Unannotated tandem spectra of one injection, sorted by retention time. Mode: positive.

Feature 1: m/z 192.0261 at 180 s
m/e,int
192.0265,999
105.9629,423
128.0192,177
149.9527,121
107.9596,72
167.9633,58
151.0009,52
148.0368,52
133.0649,48
169.0114,37
146.0298,35
167.9773,34
151.9766,32
110.0087,30
106.9665,21
149.9414,17

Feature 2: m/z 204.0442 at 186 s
m/e,int
163.0179,999
181.0286,444
145.0076,321
121.9578,132
151.0180,97
139.9818,44
133.0075,32

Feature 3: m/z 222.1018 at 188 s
m/e,int
199.0865,999
139.9240,160
181.0758,132
157.9345,78
222.1007,46

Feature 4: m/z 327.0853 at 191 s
m/e,int
263.0700,999
281.0806,961
327.0820,597
309.0755,276
265.0853,144
253.0860,137
279.0642,68
291.0650,57
233.0360,54
237.0912,53
219.0795,44
227.0699,43
123.0431,35

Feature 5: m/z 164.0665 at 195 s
m/e,int
100.0242,999
118.0349,337
115.0866,283
82.0137,202
149.0121,135
121.9578,129
123.0401,115
105.0336,107
123.9547,95
131.0014,66
141.0506,47
145.0081,37
132.0495,31

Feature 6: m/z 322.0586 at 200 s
m/e,int
266.0333,999
248.0229,948
281.9615,117
322.0585,113
271.0391,53
146.0601,53
230.0133,44
222.0429,35
289.0492,31

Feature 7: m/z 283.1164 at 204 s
m/e,int
283.1153,999
219.1014,420
205.0857,269
223.0965,264
237.1117,262
191.1063,260
247.0966,214
165.0545,185
265.1072,135
151.1118,73
201.0908,66
95.0492,64
229.0855,59
123.0438,47
137.0959,46
169.0504,42
177.0556,37
187.0758,29
69.0702,29
179.0699,28
175.1123,27
203.1058,26
259.0389,26
239.1248,25
141.0547,25
109.1014,25
135.0800,24
129.0546,23

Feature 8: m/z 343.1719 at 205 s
m/e,int
343.1726,999
251.1252,418
115.0366,344
233.1149,153
269.1240,24
307.1564,20
289.1444,19

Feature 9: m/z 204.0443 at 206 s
m/e,int
163.0179,999
181.0286,427
145.0076,354
121.9579,156
151.0182,87
133.0076,54
139.9820,45
162.0306,31

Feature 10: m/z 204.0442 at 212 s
m/e,int
163.0179,999
181.0286,424
145.0075,291
121.9579,152
151.0180,95
139.9819,39
133.0078,33

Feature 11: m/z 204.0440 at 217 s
m/e,int
163.0178,999
181.0285,401
145.0075,323
121.9578,155
151.0182,68
133.0075,53
139.9818,46
162.0304,43
139.9695,33

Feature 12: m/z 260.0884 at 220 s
m/e,int
260.0891,999
214.1799,397
196.1694,355
149.0123,204
184.9887,119
172.9532,110
177.0067,109
223.0481,109
86.0964,70
166.9785,68
131.0015,67
167.0229,56
195.9688,20
95.0857,18
154.9418,17
195.0177,15
146.1179,14
219.1002,14

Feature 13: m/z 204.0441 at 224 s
m/e,int
163.0178,999
181.0285,405
145.0075,331
121.9578,204
148.0756,89
151.0181,83
133.0076,52
139.9818,48
158.0602,42
145.0647,36
186.0339,31

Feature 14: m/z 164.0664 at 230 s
m/e,int
100.0242,999
118.0349,300
115.0866,193
82.0137,174
123.0401,116
105.0334,101
121.9578,96
149.0121,93
123.9547,66
141.0506,49
131.0018,37
136.0757,31

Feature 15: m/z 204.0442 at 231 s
m/e,int
163.0178,999
181.0285,436
145.0075,280
121.9578,208
151.0179,89
133.0075,50
139.9814,49
139.9681,37
149.0118,33
186.0334,32
162.0306,32

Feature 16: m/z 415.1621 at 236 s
m/e,int
245.0695,999
263.0799,702
227.0585,116
268.0854,66
415.1636,65
286.0964,39

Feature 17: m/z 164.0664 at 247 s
m/e,int
100.0243,999
118.0349,347
115.0866,209
82.0137,200
123.0402,129
149.0121,99
121.9578,95
105.0334,89
123.9548,60
141.0507,50
131.0016,41

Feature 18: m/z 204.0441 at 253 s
m/e,int
163.0177,999
181.0285,457
145.0075,395
121.9578,293
151.0182,86
133.0076,61
162.0308,57
139.9816,49
139.9700,36

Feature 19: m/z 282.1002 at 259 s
m/e,int
217.0495,999
259.0851,421
199.0385,367
84.9596,241
218.0520,171
277.0957,169
241.0746,158
235.0594,53
217.0696,48
240.0665,45
189.0563,34
102.9701,32

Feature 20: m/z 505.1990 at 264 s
m/e,int
275.0851,999
346.1544,238
237.0695,199
293.0961,192
263.0861,152
345.1443,150
311.1078,65
209.1294,34
269.2955,33
68.0391,32
98.8961,32

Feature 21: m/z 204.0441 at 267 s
m/e,int
163.0177,999
181.0285,465
145.0075,353
121.9578,324
151.0182,94
133.0074,60
139.9820,58
139.9684,54
162.0306,52
192.1163,42
186.0342,39

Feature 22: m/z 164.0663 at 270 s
m/e,int
100.0242,999
118.0348,324
115.0866,223
82.0137,192
123.0401,138
149.0121,108
121.9578,83
105.0334,77
141.0506,54
123.9548,49
131.0014,44
132.0493,32

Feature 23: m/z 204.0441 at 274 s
m/e,int
163.0176,999
181.0285,472
145.0075,377
121.9578,368
151.0182,98
162.0308,68
139.9815,63
139.9690,58
133.0078,45
204.0455,42

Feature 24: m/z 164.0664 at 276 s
m/e,int
100.0243,999
118.0348,326
115.0866,207
82.0137,195
123.0401,137
149.0121,102
121.9578,80
105.0334,73
123.9548,51
141.0507,49
132.0494,40
131.0016,38

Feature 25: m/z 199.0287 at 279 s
m/e,int
125.0025,999
158.0028,816
106.9919,502
176.0133,309
115.9641,220
74.0964,158
97.0075,82
148.0180,66
128.9508,60
133.9751,58
100.0754,48
130.0080,43

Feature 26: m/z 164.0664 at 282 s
m/e,int
100.0242,999
118.0348,330
115.0866,211
82.0137,193
123.0401,148
149.0120,101
121.9578,82
105.0335,72
141.0507,57
123.9547,51
131.0013,39

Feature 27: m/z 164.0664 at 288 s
m/e,int
100.0242,999
118.0348,325
82.0137,212
115.0865,185
123.0402,154
149.0120,86
121.9578,79
105.0335,71
123.9546,55
141.0506,51
131.0015,39
132.0493,34

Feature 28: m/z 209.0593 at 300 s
m/e,int
84.9596,999
209.0598,825
135.0232,573
143.9967,307
173.0390,297
125.9862,296
153.0338,213
123.0232,166
102.9702,163
161.0388,81
191.0493,63
125.9533,54
133.0073,46
117.9592,39
120.9806,35
167.0126,32

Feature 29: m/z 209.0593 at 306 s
m/e,int
84.9596,999
209.0598,771
135.0231,561
125.9861,323
173.0388,293
143.9967,290
153.0338,218
102.9702,161
123.0232,147
161.0386,69
125.9538,62
191.0495,56
117.9593,49
133.0078,48
120.9807,44
167.0121,37
85.9630,33

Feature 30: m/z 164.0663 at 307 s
m/e,int
100.0242,999
118.0348,320
115.0866,235
82.0137,203
123.0401,148
149.0121,101
105.0334,96
121.9578,62
141.0508,51
123.9549,49
131.0015,45
132.0494,40

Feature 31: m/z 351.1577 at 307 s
m/e,int
305.1266,999
287.1161,794
269.1053,127
101.0596,78
310.1313,73
328.1428,72

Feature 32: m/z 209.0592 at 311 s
m/e,int
84.9597,999
209.0598,558
135.0231,422
125.9861,337
143.9967,280
173.0388,222
102.9702,169
153.0336,140
123.0232,118
191.0493,49
161.0391,49
133.0077,41
125.9538,40
117.9593,37
167.0123,34

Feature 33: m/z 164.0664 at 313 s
m/e,int
100.0242,999
118.0348,316
115.0866,244
82.0137,184
123.0401,134
149.0121,127
105.0334,103
121.9578,74
141.0506,59
131.0014,49
123.9548,41
132.0492,40

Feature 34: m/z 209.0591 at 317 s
m/e,int
84.9596,999
209.0598,564
135.0231,408
125.9862,299
143.9967,294
173.0389,270
102.9702,168
153.0337,149
123.0231,112
125.9536,60
117.9595,51
161.0389,47
133.0076,42
191.0495,41
120.9808,38

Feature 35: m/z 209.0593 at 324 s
m/e,int
84.9597,999
209.0598,531
135.0232,352
125.9862,331
143.9967,282
173.0389,202
102.9702,181
153.0337,131
123.0232,90
117.9595,62
125.9536,58
191.0489,43
167.0126,39
161.0388,38
120.9806,38
133.0075,31

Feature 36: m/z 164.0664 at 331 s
m/e,int
100.0242,999
118.0348,311
115.0865,234
82.0137,187
123.0402,161
149.0121,112
105.0334,71
141.0507,61
121.9577,57
123.9547,47
131.0015,43
132.0492,43

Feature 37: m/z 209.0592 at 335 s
m/e,int
84.9596,999
209.0598,353
125.9862,331
143.9967,279
135.0231,257
102.9702,153
173.0389,141
153.0336,97
117.9594,73
123.0232,64
125.9538,44
120.9808,42
133.0075,34
191.0496,31

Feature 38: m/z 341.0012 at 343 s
m/e,int
325.9785,999
341.0021,306
297.0123,300
239.0253,52

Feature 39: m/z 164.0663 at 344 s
m/e,int
100.0243,999
118.0349,329
115.0866,260
82.0137,195
123.0402,151
149.0121,114
105.0335,80
121.9577,57
141.0506,55
131.0015,47
132.0491,34

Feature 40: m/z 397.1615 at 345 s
m/e,int
315.1098,999
333.1208,957
259.0838,568
351.1314,472
217.0368,266
195.0674,235
203.0214,196
189.0049,168
199.0270,164
241.0740,102
350.2215,78
356.1366,77
187.0258,70
282.0997,64
241.0345,57
191.0210,55
159.1172,49
201.0424,49
94.1272,47
377.4660,45
185.0102,44
373.2381,42
55.9660,42
65.0318,35

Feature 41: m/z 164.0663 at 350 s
m/e,int
100.0242,999
118.0348,370
115.0865,284
82.0137,183
123.0402,160
149.0121,139
141.0510,77
105.0334,67
121.9579,62
131.0014,45
132.0493,37
123.9548,34

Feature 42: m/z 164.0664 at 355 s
m/e,int
100.0242,999
118.0349,312
115.0866,294
82.0137,183
149.0121,156
123.0401,152
105.0335,71
131.0016,59
141.0508,59
121.9578,55
123.9547,39
132.0492,31

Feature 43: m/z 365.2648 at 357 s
m/e,int
365.2662,999
347.2555,249
171.1378,237
92.9484,12

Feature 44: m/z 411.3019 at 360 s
m/e,int
332.2403,999
350.2507,501
411.3036,263
113.0293,160
126.0373,121
250.1615,100
182.0998,57
333.2474,45
234.1309,45
237.1543,41

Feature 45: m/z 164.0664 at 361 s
m/e,int
100.0243,999
118.0349,333
82.0138,206
123.0402,164
115.0866,143
105.0335,72
149.0119,71
121.9578,56
141.0506,50
123.9547,34

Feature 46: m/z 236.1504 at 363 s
m/e,int
131.0016,999
149.0121,641
112.9910,509
109.9585,206
172.0286,201
171.9589,197
172.9778,192
153.9482,190
154.0177,181
150.9898,55
57.0701,49
194.9779,45
119.0857,40
213.0377,39
152.9985,33
167.0232,31
95.0854,30

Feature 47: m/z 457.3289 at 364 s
m/e,int
457.3278,999
187.1476,276
203.1791,226
201.1635,225
189.1637,220
95.0854,214
119.0857,199
161.1326,170
177.1641,161
175.1481,151
121.1011,139
109.1015,126
263.1985,125
133.1014,84
163.1484,81
107.0854,78
145.1013,71
207.1377,69
173.1323,65
149.1325,64
205.1589,59
203.1430,57
191.1791,57
147.1163,53
215.0687,52
159.1171,51
297.1473,47
135.1174,45

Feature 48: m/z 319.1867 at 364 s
m/e,int
319.1884,999
223.0661,80
270.2795,58
205.0560,57
90.9773,49
217.0496,49
137.0686,43
133.1023,39

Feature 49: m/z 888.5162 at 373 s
m/e,int
413.2656,999
435.2477,544
107.9668,163
498.2422,136

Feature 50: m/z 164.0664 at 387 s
m/e,int
100.0243,999
118.0348,382
115.0865,291
82.0137,197
123.0403,195
149.0120,128
105.0335,80
141.0506,79
121.9579,45
131.0016,44
132.0493,44

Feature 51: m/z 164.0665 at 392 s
m/e,int
100.0242,999
118.0349,321
82.0137,195
115.0866,170
123.0402,167
149.0121,81
141.0510,66
105.0336,58
121.9579,44

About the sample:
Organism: Hylobates lar
MS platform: Q Exactive
Sample: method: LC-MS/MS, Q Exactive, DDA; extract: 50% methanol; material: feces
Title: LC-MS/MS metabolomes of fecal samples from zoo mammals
